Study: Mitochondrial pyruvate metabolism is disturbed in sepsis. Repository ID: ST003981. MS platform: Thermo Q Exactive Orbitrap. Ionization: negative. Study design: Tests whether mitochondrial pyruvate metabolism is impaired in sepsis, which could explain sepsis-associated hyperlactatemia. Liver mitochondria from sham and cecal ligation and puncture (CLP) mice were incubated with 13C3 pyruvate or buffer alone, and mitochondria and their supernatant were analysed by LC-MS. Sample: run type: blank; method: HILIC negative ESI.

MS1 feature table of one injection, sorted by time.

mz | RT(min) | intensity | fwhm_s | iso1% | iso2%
296.185 | 25.26 | 9.6e6 | 29 | - | -
284.149 | 25.26 | 2.5e6 | 13 | 14 | -
348.193 | 25.26 | 1.1e6 | 9 | - | -
241.192 | 25.26 | 1.0e6 | 17 | - | -
412.142 | 25.26 | 4.2e5 | 8 | - | -
295.238 | 25.26 | 4.2e5 | 30 | - | -
375.212 | 25.26 | 3.3e5 | 9 | - | -
137.061 | 25.26 | 3.2e5 | 64 | - | -
208.101 | 25.27 | 4.0e5 | 10 | - | -
350.190 | 25.27 | 3.9e5 | 5 | - | -
209.105 | 25.28 | 1.3e6 | 17 | - | -
358.241 | 25.28 | 3.9e5 | 20 | - | -
285.217 | 25.28 | 3.4e5 | 19 | - | -
297.189 | 25.29 | 1.5e6 | 30 | - | -
539.370 | 25.29 | 1.3e6 | 17 | 31 | -
298.220 | 25.30 | 4.3e5 | 25 | - | -
625.443 | 25.31 | 8.7e5 | 9 | - | -
172.958 | 25.31 | 5.2e5 | 59 | - | -
136.077 | 25.31 | 4.9e5 | 173 | - | -
194.155 | 25.31 | 4.5e5 | 33 | - | -
244.174 | 25.31 | 4.1e5 | 23 | - | -
111.045 | 25.31 | 3.2e5 | 13 | - | -
328.248 | 25.32 | 4.8e5 | 20 | - | -
228.150 | 25.32 | 3.5e5 | 6 | - | -
356.262 | 25.32 | 3.4e5 | 21 | - | -
405.303 | 25.32 | 3.2e5 | 11 | - | -
185.118 | 25.32 | 3.2e5 | 17 | - | -
394.220 | 25.32 | 3.1e5 | 7 | - | -
305.222 | 25.32 | 3.1e5 | 11 | - | -
297.217 | 25.34 | 2.1e6 | 32 | - | -
280.154 | 25.35 | 1.0e6 | 78 | - | -
239.148 | 25.37 | 3.4e5 | 14 | - | -
303.191 | 25.38 | 2.7e6 | 21 | - | -
154.124 | 25.38 | 1.0e6 | 14 | - | -
301.212 | 25.38 | 1.0e6 | 22 | - | -
536.370 | 25.38 | 3.3e5 | 9 | - | -
355.258 | 25.39 | 1.4e6 | 26 | - | -
553.386 | 25.39 | 1.4e6 | 10 | 35 | -
312.126 | 25.39 | 1.3e6 | 12 | - | -
236.201 | 25.39 | 6.2e5 | 13 | - | -
580.470 | 25.39 | 5.3e5 | 16 | - | -
271.174 | 25.39 | 3.8e5 | 11 | - | -
181.123 | 25.39 | 3.3e5 | 80 | - | -
484.339 | 25.40 | 5.4e5 | 19 | - | -
537.354 | 25.40 | 4.1e5 | 11 | - | -
257.186 | 25.41 | 3.5e6 | 18 | 15 | -
184.170 | 25.41 | 1.5e6 | 14 | - | -
481.328 | 25.41 | 1.2e6 | 10 | 31 | -
467.312 | 25.41 | 1.1e6 | 13 | 26 | -
304.194 | 25.41 | 4.7e5 | 18 | - | -
328.231 | 25.41 | 3.2e5 | 15 | - | -
425.337 | 25.42 | 7.5e6 | 17 | 22 | 4
498.354 | 25.42 | 8.0e5 | 11 | 33 | -
208.098 | 25.42 | 3.1e5 | 5 | - | -
413.301 | 25.43 | 1.1e6 | 17 | 28 | -
165.056 | 25.43 | 3.1e5 | 32 | - | -
253.144 | 25.43 | 2.9e6 | 12 | 17 | -
171.150 | 25.43 | 1.9e6 | 16 | - | -
209.154 | 25.43 | 8.2e5 | 12 | - | -
240.154 | 25.43 | 4.0e5 | 9 | - | -
98.061 | 25.44 | 4.0e6 | 37 | - | -
233.118 | 25.44 | 2.0e6 | 18 | 18 | -
291.170 | 25.44 | 3.1e5 | 11 | - | -
523.375 | 25.45 | 1.1e6 | 15 | 37 | -
317.207 | 25.46 | 1.6e6 | 17 | - | -
325.212 | 25.46 | 1.2e6 | 23 | - | -
264.244 | 25.46 | 5.5e5 | 28 | - | -
399.285 | 25.46 | 3.9e5 | 58 | - | -
253.163 | 25.46 | 3.2e5 | 26 | - | -
206.155 | 25.46 | 3.2e5 | 14 | - | -
355.295 | 25.47 | 5.6e5 | 36 | - | -
525.391 | 25.49 | 1.8e6 | 10 | 29 | -
371.254 | 25.49 | 1.3e6 | 21 | - | -
344.261 | 25.49 | 1.0e6 | 20 | - | -
511.375 | 25.50 | 1.2e6 | 16 | 33 | -
255.171 | 25.50 | 5.6e5 | 53 | - | -
284.241 | 25.50 | 3.8e5 | 40 | - | -
343.258 | 25.52 | 5.4e6 | 22 | - | -
198.150 | 25.52 | 2.8e6 | 26 | 13 | -
260.165 | 25.52 | 6.3e5 | 17 | - | -
284.222 | 25.53 | 1.0e7 | 23 | 18 | -
315.180 | 25.53 | 3.9e5 | 12 | - | -
293.163 | 25.53 | 3.8e5 | 24 | - | -
344.242 | 25.54 | 1.1e7 | 24 | - | -
142.124 | 25.54 | 5.7e6 | 27 | 9 | -
139.076 | 25.54 | 9.3e5 | 44 | - | -
342.190 | 25.54 | 8.5e5 | 45 | - | -
350.232 | 25.54 | 8.4e5 | 13 | - | -
283.238 | 25.55 | 2.2e6 | 46 | - | -
359.253 | 25.55 | 1.3e6 | 39 | 23 | -
345.246 | 25.57 | 2.2e6 | 22 | - | -
310.237 | 25.57 | 4.7e5 | 24 | - | -
371.290 | 25.58 | 3.8e5 | 49 | - | -
297.181 | 25.58 | 3.3e5 | 20 | - | -
319.214 | 25.60 | 3.2e5 | 14 | - | -
320.198 | 25.61 | 1.1e6 | 22 | - | -
342.299 | 25.62 | 7.3e6 | 17 | 23 | -
284.131 | 25.62 | 9.1e5 | 16 | - | -
338.288 | 25.62 | 5.0e5 | 40 | - | -
386.253 | 25.62 | 4.1e5 | 26 | - | -
356.279 | 25.62 | 3.8e5 | 32 | - | -
322.195 | 25.62 | 3.4e5 | 20 | - | -
339.227 | 25.63 | 1.8e6 | 32 | 19 | -
252.160 | 25.66 | 1.9e6 | 84 | 18 | -
127.113 | 25.66 | 3.6e5 | 20 | - | -
337.284 | 25.67 | 2.3e6 | 43 | - | -
226.181 | 25.67 | 1.6e6 | 39 | - | -
397.306 | 25.67 | 1.1e6 | 60 | - | -
123.009 | 25.67 | 3.2e5 | 14 | - | -
215.148 | 25.67 | 3.1e5 | 26 | - | -
282.170 | 25.69 | 2.9e6 | 76 | 17 | -
338.196 | 25.69 | 8.6e5 | 33 | - | -
328.284 | 25.71 | 4.7e6 | 18 | 21 | -
214.145 | 25.71 | 2.2e6 | 47 | - | -
227.128 | 25.72 | 1.8e6 | 14 | 12 | -
201.149 | 25.72 | 1.3e6 | 13 | - | -
196.170 | 25.72 | 6.1e5 | 19 | - | -
379.222 | 25.74 | 5.2e5 | 24 | - | -
399.249 | 25.74 | 3.2e5 | 31 | - | -
318.227 | 25.75 | 8.9e5 | 59 | - | -
328.231 | 25.77 | 3.2e5 | 22 | - | -
495.343 | 25.77 | 3.2e5 | 16 | - | -
337.212 | 25.79 | 9.0e5 | 14 | - | -
324.180 | 25.79 | 7.0e5 | 79 | - | -
359.225 | 25.79 | 3.7e5 | 76 | - | -
196.134 | 25.80 | 2.4e6 | 31 | - | -
327.227 | 25.80 | 1.9e6 | 40 | - | -
286.201 | 25.80 | 1.8e6 | 25 | 16 | -
243.159 | 25.80 | 1.1e6 | 12 | - | -
363.227 | 25.80 | 8.1e5 | 16 | - | -
267.207 | 25.80 | 8.0e5 | 39 | - | -
220.134 | 25.80 | 5.7e5 | 33 | - | -
193.123 | 25.80 | 5.6e5 | 24 | - | -
320.185 | 25.80 | 3.3e5 | 16 | - | -
183.139 | 25.81 | 1.4e6 | 33 | - | -
223.133 | 25.81 | 6.5e5 | 22 | - | -
262.144 | 25.81 | 6.0e5 | 17 | - | -
253.092 | 25.82 | 3.6e5 | 122 | - | -
243.179 | 25.83 | 2.1e6 | 17 | - | -
393.238 | 25.84 | 3.7e5 | 17 | - | -
185.118 | 25.84 | 3.5e5 | 18 | - | -
100.077 | 25.85 | 9.5e5 | 68 | - | -
192.139 | 25.85 | 9.0e5 | 40 | - | -
239.128 | 25.85 | 7.7e5 | 14 | - | -
321.253 | 25.85 | 4.7e5 | 17 | - | -
264.196 | 25.87 | 2.4e6 | 53 | - | -
308.185 | 25.87 | 1.3e6 | 30 | - | -
298.274 | 25.87 | 1.2e6 | 28 | - | -
297.046 | 25.87 | 4.4e5 | 16 | - | -
248.165 | 25.87 | 3.1e5 | 61 | - | -
310.201 | 25.88 | 8.6e6 | 15 | 18 | -
102.056 | 25.88 | 2.1e6 | 18 | - | -
445.186 | 25.88 | 8.1e5 | 13 | - | -
357.310 | 25.88 | 7.5e5 | 43 | - | -
250.217 | 25.88 | 3.9e5 | 11 | - | -
283.190 | 25.88 | 3.9e5 | 22 | - | -
195.139 | 25.89 | 4.2e5 | 16 | - | -
251.152 | 25.90 | 3.5e5 | 13 | - | -
240.196 | 25.90 | 3.3e5 | 14 | - | -
239.059 | 25.90 | 7.0e6 | 14 | 7 | 11
223.028 | 25.90 | 2.3e6 | 13 | - | -
329.243 | 25.90 | 2.1e6 | 17 | 19 | -
269.223 | 25.91 | 3.5e5 | 26 | - | -
325.284 | 25.91 | 3.4e5 | 36 | - | -
291.170 | 25.92 | 6.9e5 | 18 | - | -
383.290 | 25.92 | 6.8e5 | 35 | - | -
368.206 | 25.92 | 5.2e5 | 69 | - | -
304.167 | 25.92 | 4.0e5 | 26 | - | -
301.220 | 25.92 | 3.5e5 | 13 | - | -
224.027 | 25.92 | 3.3e5 | 11 | - | -
335.209 | 25.93 | 6.8e5 | 15 | - | -
342.246 | 25.93 | 4.5e5 | 30 | - | -
309.181 | 25.93 | 3.7e5 | 51 | - | -
336.193 | 25.93 | 3.6e5 | 18 | - | -
271.173 | 25.94 | 3.5e5 | 13 | - | -
325.200 | 25.95 | 5.1e5 | 21 | - | -
343.222 | 25.95 | 3.5e5 | 17 | - | -
186.150 | 25.96 | 1.6e6 | 32 | - | -
240.059 | 25.96 | 1.1e6 | 14 | - | -
370.233 | 25.96 | 4.5e5 | 16 | - | -
339.190 | 25.96 | 3.6e5 | 11 | - | -
319.214 | 25.96 | 3.3e5 | 10 | - | -
265.199 | 25.97 | 4.2e5 | 53 | - | -
235.082 | 25.97 | 3.1e5 | 52 | - | -
172.134 | 25.98 | 4.1e5 | 32 | - | -
292.191 | 25.99 | 1.7e6 | 14 | - | -
484.375 | 26.00 | 4.9e5 | 18 | - | -
334.248 | 26.03 | 3.5e6 | 15 | - | -
174.908 | 26.03 | 7.5e5 | 97 | - | -
170.910 | 26.03 | 7.0e5 | 91 | - | -
178.911 | 26.03 | 4.6e5 | 59 | - | -
175.910 | 26.03 | 4.5e5 | 99 | - | -
293.194 | 26.03 | 3.2e5 | 10 | - | -
316.211 | 26.04 | 1.2e6 | 26 | - | -
411.322 | 26.04 | 7.1e5 | 66 | - | -
282.226 | 26.04 | 4.3e5 | 28 | - | -
357.274 | 26.04 | 4.1e5 | 22 | - | -
338.268 | 26.04 | 3.1e5 | 12 | - | -
260.165 | 26.05 | 3.4e5 | 19 | - | -
423.321 | 26.05 | 3.4e5 | 44 | - | -
